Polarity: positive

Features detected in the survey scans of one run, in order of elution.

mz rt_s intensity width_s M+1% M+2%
363.314 772 1.9e1 6 - -
114.018 772 9.1e0 4 - -
161.975 773 7.1e0 3 - -
509.280 773 2.3e1 5 - -
512.391 773 7.1e0 5 - -
531.257 774 8.1e0 4 - -
110.519 774 7.1e0 8 - -
115.966 776 3.8e1 12 - -
223.984 776 1.8e1 9 - -
146.982 776 9.1e0 5 - -
149.994 776 6.6e0 4 - -
394.349 777 9.7e0 3 - -
243.886 778 3.4e1 16 - -
112.968 778 1.3e1 4 - -
101.073 778 1.3e1 7 - -
156.989 779 1.2e1 9 - -
145.955 780 2.4e1 4 - -
364.335 780 1.7e1 5 - -
380.338 780 7.1e0 5 - -
140.952 781 1.6e1 3 - -
319.279 782 8.1e0 4 - -
146.980 782 7.9e0 2 - -
108.962 782 7.1e0 9 - -
340.358 783 2.7e1 7 - -
128.953 783 2.0e1 4 - -
284.914 784 1.4e1 8 - -
614.478 784 8.4e0 6 - -
142.987 784 2.0e1 7 - -
385.284 785 1.7e1 3 - -
102.504 785 6.8e0 5 - -
243.881 785 2.8e1 7 - -
128.948 785 1.3e1 5 - -
130.964 785 1.3e1 5 - -
126.974 787 7.0e0 6 - -
156.985 787 1.4e1 12 - -
114.011 787 9.1e0 3 - -
110.522 787 7.1e0 6 - -
101.010 788 1.2e1 4 - -
153.956 788 9.1e0 6 - -
114.015 789 1.2e1 16 - -
